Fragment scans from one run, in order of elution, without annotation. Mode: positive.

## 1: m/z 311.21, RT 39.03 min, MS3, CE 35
{251.2132, 4}
{263.9429, 5}
{279.2828, 64}
{280.1556, 71}
{280.9789, 7}
{294.0749, 3}
{296.1865, 100}

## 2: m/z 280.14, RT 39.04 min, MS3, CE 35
{247.0147, 5}
{248.1630, 11}
{265.1221, 100}

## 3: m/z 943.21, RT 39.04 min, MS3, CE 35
{251.4925, 62}
{252.5150, 56}
{432.4545, 15}
{474.3008, 34}
{561.6251, 100}
{592.3649, 26}
{878.4451, 86}
{910.2016, 52}
{919.0746, 100}

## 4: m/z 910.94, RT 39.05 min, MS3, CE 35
{316.2208, 42}
{519.5901, 24}
{833.0698, 100}
{874.5482, 28}
{878.4973, 24}
{879.1017, 41}
{879.7571, 27}

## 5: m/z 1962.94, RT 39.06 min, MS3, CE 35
{1727.3311, 10}
{1750.1821, 15}
{1776.5044, 9}
{1807.1909, 15}
{1840.1440, 87}
{1850.5500, 2}
{1858.3760, 58}
{1866.7314, 7}
{1869.4753, 9}
{1880.1006, 4}
{1883.2695, 4}
{1884.3242, 3}
{1896.9946, 9}
{1908.8430, 100}
{1912.1113, 9}
{1914.8079, 15}
{1921.8162, 27}
{1922.6631, 4}
{1934.2380, 14}
{1939.8601, 5}
{1941.4194, 8}
{1942.6506, 41}
{1947.5547, 5}
{1950.0120, 4}
{1952.1384, 3}
{1955.2092, 4}
{1957.4829, 22}
{1958.4097, 53}

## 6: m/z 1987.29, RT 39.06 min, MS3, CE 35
{1819.8579, 5}
{1871.0708, 5}
{1923.9495, 5}
{1927.4937, 4}
{1936.1599, 6}
{1939.7664, 2}
{1942.3420, 14}
{1948.1311, 7}
{1951.8450, 7}
{1959.7095, 7}
{1965.6724, 26}
{1968.0957, 80}
{1972.7751, 2}
{1975.4541, 100}
{1976.5281, 12}
{1978.8181, 12}
{1981.5728, 10}
{1983.1077, 6}

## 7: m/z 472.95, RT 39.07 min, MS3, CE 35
{175.3983, 3}
{293.4214, 10}
{298.9521, 10}
{367.4553, 4}
{382.1049, 100}
{420.9201, 6}
{429.4380, 14}
{444.3748, 4}
{448.9484, 20}
{452.2497, 42}
{452.9099, 10}
{458.1673, 9}
{458.7897, 7}
{466.7864, 35}

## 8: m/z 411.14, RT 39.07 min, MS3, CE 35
{260.3527, 10}
{367.3206, 6}
{370.5138, 11}
{372.0915, 13}
{376.3605, 41}
{382.3365, 100}
{385.8747, 34}
{395.3162, 18}
{401.5833, 13}
{405.4651, 17}

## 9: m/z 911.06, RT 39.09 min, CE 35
{457.1433, 13}
{584.1987, 15}
{659.3384, 15}
{660.4738, 8}
{725.3359, 8}
{730.0884, 15}
{773.8074, 21}
{794.4819, 15}
{836.5171, 8}
{844.2679, 6}
{851.4976, 14}
{857.7375, 7}
{859.6047, 11}
{862.2285, 100}
{866.9003, 16}
{873.9803, 47}
{875.1346, 19}
{876.0729, 6}
{877.4507, 8}
{884.8311, 7}
{885.8051, 43}
{888.1338, 7}
{889.8648, 8}
{891.0296, 79}
{892.6118, 31}
{894.6839, 7}
{896.4158, 9}
{899.8289, 17}

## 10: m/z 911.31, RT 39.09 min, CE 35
{588.0018, 16}
{659.1655, 39}
{706.2903, 28}
{730.4447, 29}
{814.5720, 14}
{817.5854, 15}
{819.2891, 16}
{821.8173, 24}
{824.8644, 17}
{850.6317, 12}
{859.7134, 16}
{861.3521, 17}
{862.3191, 100}
{863.2490, 14}
{867.2301, 13}
{870.4226, 15}
{873.9848, 97}
{875.1071, 44}
{876.5335, 15}
{879.1896, 13}
{884.4453, 16}
{885.7600, 23}
{888.7934, 36}
{890.7709, 50}
{891.5143, 53}
{892.3105, 42}
{893.3218, 19}
{896.8071, 14}

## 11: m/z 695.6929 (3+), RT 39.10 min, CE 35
{629.3071, 100}
{630.2623, 11}
{630.9293, 11}
{672.5107, 2}
{677.9373, 2}
{680.0554, 4}
{684.0311, 3}
{835.8275, 3}
{836.7327, 2}
{840.2273, 14}
{841.2236, 4}
{936.6333, 3}
{943.3474, 27}
{1941.8510, 7}
{1949.1930, 3}
{1951.8254, 19}
{1980.5131, 3}
{1985.2888, 3}
{1995.6769, 7}

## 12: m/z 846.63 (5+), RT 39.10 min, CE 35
{776.6868, 41}
{791.1447, 18}
{795.7040, 51}
{813.3386, 18}
{817.5438, 34}
{820.8734, 42}
{821.9461, 20}
{832.1767, 100}
{877.8582, 33}
{878.6172, 25}
{911.0139, 90}
{942.8881, 23}
{943.5775, 48}
{975.3423, 64}
{1004.2146, 40}
{1810.9828, 17}
{1919.0597, 22}
{1933.2816, 56}
{1938.7367, 32}
{1941.0530, 17}
{1943.6555, 37}
{1954.1110, 54}
{1960.1042, 47}
{1983.9528, 91}
{1985.1617, 35}
{1991.0795, 76}
{1992.1451, 24}
{1994.9884, 18}

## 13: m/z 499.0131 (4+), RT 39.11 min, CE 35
{455.9041, 3}
{460.3285, 100}
{474.5783, 4}
{537.3535, 4}
{543.2326, 3}
{578.2714, 2}
{581.0449, 3}
{613.5129, 30}
{632.3795, 29}
{1976.0499, 2}

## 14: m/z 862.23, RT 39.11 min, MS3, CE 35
{583.9507, 100}
{698.7498, 9}
{783.7164, 67}
{831.1680, 30}

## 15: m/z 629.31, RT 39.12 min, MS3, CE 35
{214.3490, 3}
{266.2188, 2}
{345.8249, 4}
{456.2768, 3}
{522.2716, 4}
{525.8259, 3}
{535.8927, 11}
{538.2260, 8}
{552.8385, 9}
{555.7645, 18}
{558.5093, 100}
{559.4355, 14}
{561.2988, 3}
{582.4828, 16}
{585.5891, 7}
{588.4504, 22}
{594.1806, 19}
{614.0741, 5}

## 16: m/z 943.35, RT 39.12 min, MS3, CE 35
{775.7186, 5}
{784.9131, 13}
{828.1543, 10}
{837.2226, 100}
{838.0466, 4}
{882.1870, 2}

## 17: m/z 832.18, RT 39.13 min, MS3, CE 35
{403.3375, 18}
{739.4308, 69}
{816.2890, 100}
{818.0414, 12}
{818.6705, 17}
{819.9666, 62}

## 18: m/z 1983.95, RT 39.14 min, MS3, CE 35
{1821.1909, 54}
{1862.5059, 6}
{1868.8003, 9}
{1886.7241, 3}
{1901.7205, 5}
{1912.1970, 2}
{1926.5796, 100}
{1941.1980, 7}
{1942.0334, 3}
{1942.9792, 3}
{1947.1448, 3}
{1953.1282, 3}
{1966.9412, 3}
{1968.0007, 5}
{1971.4509, 14}
{1974.0315, 5}
{1977.1897, 46}
{1978.3396, 2}

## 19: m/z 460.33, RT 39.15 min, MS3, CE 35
{183.0124, 44}
{211.1953, 11}
{212.1952, 22}
{311.7371, 24}
{315.2173, 17}
{334.4216, 25}
{340.2776, 20}
{342.1892, 19}
{350.3141, 15}
{354.3127, 18}
{370.6199, 19}
{372.3232, 31}
{386.4211, 40}
{400.3434, 75}
{413.2691, 16}
{414.0100, 25}
{417.5416, 22}
{422.8018, 31}
{426.9230, 11}
{428.5527, 22}
{434.2779, 79}
{437.4184, 46}
{438.6330, 76}
{443.2832, 15}
{446.5670, 22}
{448.5235, 17}
{450.9194, 67}
{451.5302, 100}

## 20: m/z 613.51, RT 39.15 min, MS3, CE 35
{195.6613, 5}
{439.9742, 13}
{451.3325, 27}
{471.0764, 11}
{499.5844, 14}
{520.7491, 7}
{541.2811, 29}
{564.6630, 6}
{574.4487, 15}
{578.1204, 54}
{579.2504, 5}
{584.1974, 22}
{590.8350, 32}
{592.8680, 36}
{600.7509, 100}

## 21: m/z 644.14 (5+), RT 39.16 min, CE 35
{465.8008, 20}
{537.1393, 11}
{607.8320, 9}
{611.4804, 8}
{617.2450, 10}
{618.2538, 9}
{689.3400, 8}
{698.6689, 10}
{699.3837, 10}
{703.1569, 8}
{727.5279, 24}
{747.4645, 9}
{751.7694, 9}
{756.0615, 100}
{759.8049, 33}
{778.8918, 9}
{780.9832, 8}
{804.9592, 13}
{805.7339, 13}
{824.2342, 22}
{869.5142, 12}
{870.2405, 22}
{911.8357, 12}
{925.2707, 13}
{934.3151, 12}
{1033.9666, 9}
{1949.5741, 30}
{1976.0433, 11}

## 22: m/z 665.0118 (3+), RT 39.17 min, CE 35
{578.2626, 3}
{607.2881, 23}
{613.3934, 100}
{614.2472, 4}
{626.3685, 5}
{630.1895, 12}
{632.3416, 28}
{633.0615, 5}
{636.9178, 3}
{649.5035, 4}
{685.2948, 6}
{711.7193, 4}
{728.7307, 7}
{729.5353, 3}
{749.6308, 6}
{805.3378, 7}
{812.1768, 4}
{814.3036, 17}
{815.0873, 5}
{871.1713, 3}
{918.9290, 4}
{919.6237, 9}
{939.0247, 4}
{947.7873, 14}
{1855.1658, 6}
{1964.1881, 6}
{1983.4603, 6}
{1993.1776, 3}

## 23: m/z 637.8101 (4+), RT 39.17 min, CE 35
{586.3917, 6}
{608.3472, 10}
{624.7982, 23}
{629.0822, 100}
{629.7242, 10}
{687.0375, 8}
{693.5948, 5}
{720.3322, 9}
{743.2697, 6}
{747.2249, 5}
{748.4319, 9}
{749.0724, 7}
{772.5954, 7}
{776.1403, 6}
{781.7380, 42}
{804.7375, 5}
{810.6357, 35}
{811.2539, 5}
{1841.4568, 15}
{1860.8317, 6}
{1884.3762, 11}
{1901.9999, 5}
{1931.3275, 6}
{1961.6449, 5}
{1962.8531, 8}
{1979.6559, 5}
{1981.5587, 83}
{1992.3817, 95}

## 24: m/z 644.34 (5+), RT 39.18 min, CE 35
{465.9397, 10}
{537.0935, 17}
{616.9742, 12}
{698.1277, 11}
{699.1768, 14}
{724.4326, 9}
{755.6506, 37}
{756.4625, 36}
{759.8104, 21}
{779.0308, 17}
{804.8856, 20}
{805.6364, 14}
{807.3345, 13}
{869.5854, 15}
{870.7426, 10}
{925.0707, 8}
{934.8015, 9}
{1864.4792, 13}
{1919.0507, 23}
{1922.4171, 28}
{1935.5544, 16}
{1957.2660, 13}
{1975.3124, 11}
{1977.9791, 9}
{1982.8524, 13}
{1985.3186, 100}
{1989.6433, 25}
{1996.8430, 15}

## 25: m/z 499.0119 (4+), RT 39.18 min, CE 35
{455.7920, 5}
{460.3333, 100}
{461.1422, 2}
{474.5921, 6}
{537.2911, 3}
{543.2975, 4}
{581.0502, 4}
{613.3775, 33}
{632.0583, 12}
{632.6660, 16}
{1895.3265, 2}
{1950.8269, 7}
{1973.2267, 4}
{1994.6779, 2}

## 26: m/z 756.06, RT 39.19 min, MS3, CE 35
{324.3817, 8}
{370.0001, 34}
{438.4377, 14}
{511.0933, 12}
{516.6087, 19}
{537.9376, 72}
{540.3593, 31}
{543.5076, 20}
{546.3322, 37}
{551.4003, 17}
{568.9114, 21}
{570.2558, 13}
{594.7333, 8}
{600.9554, 100}
{602.0911, 32}
{606.6906, 16}
{608.0037, 51}
{608.8062, 7}
{617.1755, 30}
{633.7159, 66}
{648.5295, 12}
{665.5605, 25}
{668.9602, 26}
{683.9136, 38}
{698.3592, 82}
{720.2365, 11}
{738.8987, 10}
{747.4276, 39}

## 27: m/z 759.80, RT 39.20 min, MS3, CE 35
{311.4468, 5}
{320.4594, 15}
{456.0992, 12}
{539.9280, 9}
{599.1104, 19}
{626.3657, 4}
{698.0351, 31}
{699.0842, 41}
{700.3535, 9}
{703.0977, 100}
{718.5455, 25}

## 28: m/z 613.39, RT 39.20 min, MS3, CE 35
{208.6194, 29}
{210.9144, 5}
{212.1358, 21}
{330.3512, 42}
{336.1463, 18}
{340.1617, 9}
{354.5010, 48}
{357.5645, 26}
{372.3285, 29}
{384.3210, 27}
{401.1272, 7}
{424.6340, 7}
{443.6086, 17}
{469.3483, 36}
{513.1655, 52}
{540.3828, 37}
{554.5551, 23}
{563.5625, 25}
{564.5620, 28}
{570.5723, 42}
{572.2996, 22}
{574.6770, 66}
{577.3799, 27}
{578.5396, 51}
{584.1367, 100}
{596.7845, 9}
{600.0013, 31}
{601.2154, 96}

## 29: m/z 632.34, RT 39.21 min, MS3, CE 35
{225.3736, 52}
{240.0361, 20}
{268.4850, 14}
{350.7119, 5}
{354.1505, 21}
{369.2745, 6}
{398.6076, 7}
{491.2052, 14}
{581.5703, 44}
{590.8851, 29}
{597.1352, 65}
{599.7563, 16}
{603.7286, 100}
{613.9796, 44}
{616.6803, 70}
{620.1875, 41}

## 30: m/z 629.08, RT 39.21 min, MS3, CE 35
{258.0162, 15}
{270.2520, 14}
{275.2466, 62}
{276.1169, 16}
{323.4349, 9}
{358.5068, 72}
{398.1786, 13}
{418.8601, 41}
{432.3106, 100}
{466.4589, 32}
{528.2676, 10}
{545.5304, 8}
{551.3642, 58}
{582.7079, 8}
{584.4955, 31}
{588.4125, 73}
{589.5482, 4}

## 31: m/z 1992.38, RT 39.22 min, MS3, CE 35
{1841.9336, 6}
{1856.4551, 6}
{1869.6599, 12}
{1901.3408, 3}
{1902.3491, 4}
{1914.6572, 5}
{1919.6230, 2}
{1920.8691, 26}
{1921.5637, 3}
{1924.7808, 51}
{1933.8923, 47}
{1945.0723, 27}
{1950.3508, 19}
{1954.0835, 2}
{1963.8889, 5}
{1964.9636, 3}
{1965.5735, 31}
{1966.3142, 4}
{1968.8655, 53}
{1971.0959, 3}
{1976.8823, 46}
{1979.7166, 8}
{1981.2239, 21}
{1984.3225, 66}
{1986.5444, 2}
{1990.6382, 100}

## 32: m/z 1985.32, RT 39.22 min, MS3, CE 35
{1759.7551, 6}
{1798.8247, 5}
{1836.0684, 5}
{1849.2605, 12}
{1857.0137, 5}
{1867.9929, 5}
{1874.1575, 21}
{1880.9941, 31}
{1891.8064, 10}
{1897.8494, 55}
{1901.9404, 7}
{1904.6619, 63}
{1910.1863, 9}
{1922.2007, 36}
{1927.6792, 40}
{1932.8870, 20}
{1948.2043, 46}
{1956.6147, 47}
{1959.8953, 9}
{1961.6013, 17}
{1965.0159, 5}
{1966.9165, 5}
{1970.4202, 29}
{1972.5066, 5}
{1976.2461, 25}
{1977.9592, 100}
{1980.0491, 5}
{1981.8367, 53}

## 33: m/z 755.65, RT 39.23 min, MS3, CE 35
{268.8815, 9}
{391.3599, 6}
{396.5910, 9}
{402.6877, 9}
{410.6729, 15}
{426.1182, 39}
{430.7750, 11}
{493.8014, 22}
{525.2897, 10}
{537.4575, 35}
{569.7590, 10}
{599.1579, 21}
{601.1074, 27}
{607.5352, 26}
{627.5762, 9}
{631.7912, 32}
{633.6314, 13}
{641.3707, 8}
{645.2597, 20}
{664.9008, 58}
{692.6003, 22}
{697.9444, 100}
{706.3464, 21}
{715.1411, 30}
{721.6606, 15}
{726.5892, 6}
{729.7488, 6}
{741.4076, 17}

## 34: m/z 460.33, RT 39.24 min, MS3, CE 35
{183.1563, 21}
{186.1414, 12}
{211.2890, 12}
{226.1423, 9}
{243.0058, 8}
{250.3578, 7}
{258.3463, 10}
{270.9458, 18}
{334.4370, 13}
{343.3357, 19}
{343.9599, 16}
{363.9662, 9}
{372.3943, 14}
{386.4850, 9}
{395.9640, 8}
{398.3885, 13}
{399.8129, 7}
{400.5997, 26}
{416.8855, 23}
{422.7594, 53}
{423.5501, 19}
{427.3851, 28}
{433.9971, 63}
{436.3332, 17}
{437.7899, 8}
{438.4198, 25}
{446.3678, 36}
{451.3983, 100}

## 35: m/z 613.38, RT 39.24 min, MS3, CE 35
{182.8600, 3}
{225.1189, 5}
{235.3912, 5}
{243.3491, 8}
{249.2126, 4}
{312.5045, 7}
{336.9514, 3}
{339.7723, 8}
{399.0754, 20}
{443.3458, 6}
{455.9007, 7}
{469.4734, 2}
{494.3875, 12}
{501.3705, 8}
{513.5169, 15}
{540.4843, 3}
{554.1616, 6}
{563.4970, 10}
{564.6585, 31}
{569.2551, 16}
{571.2433, 14}
{572.2661, 8}
{572.9109, 10}
{576.9783, 4}
{578.0336, 100}
{581.4645, 16}
{584.3140, 22}
{592.3578, 30}

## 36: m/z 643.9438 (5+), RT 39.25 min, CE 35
{374.4800, 23}
{465.6688, 8}
{537.2825, 10}
{570.2175, 9}
{610.3300, 7}
{617.4188, 12}
{690.1768, 12}
{698.5666, 23}
{727.5162, 11}
{756.0014, 100}
{759.3267, 22}
{760.0071, 25}
{805.4008, 11}
{823.7756, 9}
{824.7004, 19}
{869.6563, 51}
{870.7307, 9}
{925.8138, 12}
{933.8051, 15}
{1034.1615, 7}
{1856.3768, 12}
{1901.9083, 29}
{1916.0779, 19}
{1975.6173, 55}
{1979.8934, 33}
{1982.5349, 19}
{1989.2335, 52}
{1990.4197, 18}

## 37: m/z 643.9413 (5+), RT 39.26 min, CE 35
{374.5931, 12}
{465.9750, 16}
{537.4239, 18}
{617.4200, 18}
{619.0316, 7}
{697.9427, 16}
{698.9649, 21}
{726.8832, 7}
{727.8018, 15}
{751.5324, 7}
{754.9453, 10}
{756.0721, 100}
{759.8410, 13}
{778.5963, 9}
{779.3246, 8}
{804.9713, 15}
{805.6462, 9}
{807.8903, 12}
{823.9925, 15}
{869.6756, 29}
{871.7918, 10}
{925.3359, 11}
{947.8021, 7}
{1769.3038, 9}
{1879.6390, 10}
{1921.7839, 7}
{1978.4594, 38}
{1994.7699, 73}

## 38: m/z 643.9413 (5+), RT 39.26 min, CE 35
{465.6523, 22}
{466.3207, 17}
{537.2792, 31}
{570.2748, 17}
{617.6180, 15}
{633.4746, 15}
{689.8021, 28}
{698.8596, 36}
{727.4827, 38}
{755.8299, 96}
{756.5375, 100}
{759.7792, 43}
{778.6258, 29}
{805.2950, 30}
{807.6951, 18}
{824.1495, 27}
{869.7670, 62}
{870.8374, 21}
{925.3406, 18}
{933.6210, 15}
{1033.9489, 20}
{1813.5416, 62}
{1840.9856, 18}
{1928.2712, 15}
{1929.0612, 14}
{1953.0939, 16}
{1979.4924, 21}
{1982.6775, 15}

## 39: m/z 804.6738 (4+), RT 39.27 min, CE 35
{698.5630, 16}
{759.5895, 16}
{760.3992, 9}
{869.6338, 9}
{911.3030, 9}
{917.3799, 11}
{919.1660, 9}
{924.8892, 17}
{926.0433, 9}
{934.1281, 39}
{969.2580, 11}
{969.9661, 26}
{991.4038, 8}
{1007.5208, 48}
{1821.5662, 8}
{1919.4147, 18}
{1942.5480, 14}
{1946.4423, 40}
{1954.2628, 39}
{1956.5237, 30}
{1962.0177, 92}
{1968.2043, 62}
{1972.0809, 13}
{1987.5316, 36}
{1988.9462, 14}
{1991.7732, 31}
{1997.0494, 21}
{1998.4083, 100}

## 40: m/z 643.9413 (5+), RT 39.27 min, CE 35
{374.3641, 8}
{584.3039, 8}
{619.0805, 11}
{689.5786, 13}
{747.6679, 9}
{751.7013, 18}
{755.5041, 18}
{756.1216, 52}
{759.2256, 13}
{795.7548, 8}
{823.8057, 8}
{869.8299, 16}
{933.7061, 8}
{1905.8591, 10}
{1915.6622, 9}
{1931.5258, 13}
{1934.3875, 22}
{1957.1002, 16}
{1962.4513, 15}
{1965.4830, 12}
{1969.3510, 13}
{1974.2565, 66}
{1975.8834, 13}
{1979.2457, 8}
{1984.8712, 10}
{1985.9969, 8}
{1990.7151, 100}
{1991.8792, 8}

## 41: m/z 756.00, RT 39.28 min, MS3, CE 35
{405.0867, 5}
{427.3242, 40}
{453.3741, 17}
{466.5295, 64}
{483.4401, 16}
{486.3252, 18}
{503.8442, 21}
{551.5620, 9}
{554.9002, 25}
{557.1755, 8}
{578.0377, 9}
{601.2598, 60}
{620.8641, 15}
{622.9289, 77}
{633.5285, 14}
{650.4703, 14}
{655.0038, 9}
{665.6789, 29}
{688.4184, 36}
{689.1478, 100}
{693.5750, 63}
{698.0163, 48}
{698.8845, 87}
{706.3466, 5}
{723.0968, 22}
{735.7305, 5}
{745.8738, 8}

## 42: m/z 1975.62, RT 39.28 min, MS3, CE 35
{1820.9377, 11}
{1827.4260, 3}
{1835.4497, 4}
{1845.0107, 4}
{1864.7446, 2}
{1874.2495, 8}
{1892.2791, 28}
{1921.8000, 7}
{1944.4971, 13}
{1945.9675, 3}
{1954.2209, 20}
{1956.0007, 5}
{1963.0828, 4}
{1964.7842, 100}
{1973.2068, 4}

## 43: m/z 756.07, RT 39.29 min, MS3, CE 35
{410.2938, 4}
{439.2299, 3}
{476.5942, 3}
{500.3097, 4}
{520.1122, 4}
{551.8466, 17}
{552.5557, 6}
{566.3403, 12}
{592.8376, 10}
{600.6485, 6}
{607.7276, 13}
{617.1259, 14}
{623.5037, 29}
{624.4448, 3}
{631.6344, 6}
{642.0932, 16}
{649.3052, 7}
{656.9191, 10}
{665.2061, 57}
{698.6140, 100}
{699.3920, 8}
{714.4570, 12}
{718.4641, 4}
{727.2429, 41}
{741.6599, 8}
{745.4058, 7}

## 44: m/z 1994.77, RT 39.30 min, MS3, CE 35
{1790.7874, 4}
{1868.3025, 14}
{1874.1531, 5}
{1885.3457, 2}
{1887.1475, 4}
{1890.3730, 4}
{1901.3088, 100}
{1914.6948, 6}
{1918.3557, 5}
{1933.2834, 4}
{1934.9880, 10}
{1937.5032, 8}
{1940.4817, 20}
{1943.1016, 59}
{1945.6594, 5}
{1952.8201, 3}
{1955.7974, 40}
{1956.4421, 23}
{1958.7966, 20}
{1971.1194, 18}
{1984.1340, 4}
{1985.7136, 30}
{1989.3569, 5}
{1992.5737, 9}

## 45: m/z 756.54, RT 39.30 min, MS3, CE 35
{286.4216, 26}
{483.6168, 9}
{513.4396, 30}
{553.5508, 6}
{582.6582, 6}
{602.2551, 9}
{665.6986, 27}
{690.0718, 14}
{698.5452, 36}
{699.5872, 20}
{723.3466, 100}
{729.5593, 8}

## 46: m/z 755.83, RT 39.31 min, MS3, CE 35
{397.5568, 15}
{409.8450, 17}
{438.4358, 47}
{439.3242, 22}
{493.9667, 10}
{498.6901, 7}
{521.4410, 12}
{552.0275, 19}
{567.3674, 8}
{585.5382, 7}
{593.0928, 17}
{608.1650, 21}
{626.4542, 13}
{627.6011, 11}
{661.0199, 23}
{665.2769, 45}
{666.2130, 14}
{691.8430, 7}
{697.9930, 100}
{698.9996, 28}
{699.7206, 9}
{706.2983, 32}
{711.8041, 36}
{721.5217, 67}
{723.3381, 37}
{738.0685, 70}
{741.4697, 12}
{748.9848, 9}

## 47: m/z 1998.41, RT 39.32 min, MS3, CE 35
{1750.7366, 6}
{1757.3506, 3}
{1824.3584, 14}
{1846.6770, 3}
{1852.0034, 29}
{1870.1663, 5}
{1876.7598, 7}
{1884.5247, 4}
{1895.0115, 100}
{1897.6218, 8}
{1899.1638, 15}
{1909.9094, 25}
{1913.2903, 13}
{1917.6345, 12}
{1947.9851, 66}
{1953.3401, 4}
{1954.8860, 7}
{1959.1379, 4}
{1966.3655, 20}
{1972.5244, 70}
{1977.1853, 6}
{1978.4612, 8}
{1980.9839, 9}
{1986.0750, 7}
{1986.8489, 4}
{1991.5940, 10}
{1992.4917, 15}
{1996.8801, 44}

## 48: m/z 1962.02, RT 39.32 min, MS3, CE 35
{1734.8042, 3}
{1802.0938, 4}
{1848.2715, 3}
{1852.6587, 8}
{1855.2654, 3}
{1858.7112, 5}
{1886.9482, 3}
{1894.3162, 12}
{1896.2820, 13}
{1899.0042, 4}
{1901.2571, 9}
{1905.4265, 5}
{1910.1284, 3}
{1920.5295, 100}
{1921.2761, 4}
{1923.1418, 2}
{1924.5500, 18}
{1928.5798, 24}
{1932.6721, 41}
{1933.3457, 20}
{1935.6580, 43}
{1942.1433, 67}
{1944.9514, 20}
{1949.9714, 6}
{1951.2930, 25}
{1952.2766, 62}
{1954.8630, 9}
{1958.3550, 4}

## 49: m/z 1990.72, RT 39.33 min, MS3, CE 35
{1781.3079, 4}
{1803.6260, 10}
{1807.2849, 5}
{1897.3398, 8}
{1902.8479, 8}
{1914.2419, 21}
{1928.7126, 10}
{1941.5095, 4}
{1947.0608, 29}
{1952.6741, 22}
{1957.6248, 34}
{1962.1746, 4}
{1970.9473, 100}
{1971.8887, 2}
{1973.3418, 4}
{1977.0303, 4}
{1980.6477, 84}
{1981.8110, 3}
{1983.3945, 7}

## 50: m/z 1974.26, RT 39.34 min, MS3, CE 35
{787.0248, 4}
{1699.8264, 13}
{1808.7615, 12}
{1815.0054, 4}
{1816.3489, 2}
{1833.5359, 29}
{1842.9551, 7}
{1854.8733, 2}
{1869.2100, 2}
{1879.5547, 35}
{1885.2415, 2}
{1895.9287, 23}
{1898.3250, 29}
{1918.1648, 14}
{1919.0554, 15}
{1920.9331, 3}
{1932.1116, 100}
{1934.4351, 4}
{1941.7842, 5}
{1943.3767, 42}
{1953.9060, 8}
{1955.6052, 96}
{1957.4412, 48}
{1958.8562, 3}
{1959.4895, 2}
{1960.6482, 3}
{1965.0564, 12}
{1966.2576, 4}

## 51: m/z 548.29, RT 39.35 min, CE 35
{161.0607, 10}
{173.1627, 6}
{189.0066, 15}
{200.9645, 9}
{283.8712, 7}
{285.1974, 12}
{302.9997, 5}
{320.2830, 47}
{330.0708, 61}
{381.2468, 11}
{399.2460, 66}
{400.0405, 10}
{417.1053, 34}
{441.2371, 7}
{446.3354, 6}
{469.7372, 5}
{494.0970, 17}
{502.1458, 8}
{510.0721, 11}
{512.3066, 100}
{514.5961, 24}
{516.7302, 42}
{517.4124, 10}
{518.2981, 4}
{519.0930, 8}
{530.4701, 100}
{534.9196, 5}
{539.5554, 11}

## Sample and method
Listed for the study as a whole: food metagenome, blank sample
Instrument: LTQ-FT (Thermo Fisher Scientific)
Sample: food: Pork sausage Vienna; organism: food metagenome
Dataset: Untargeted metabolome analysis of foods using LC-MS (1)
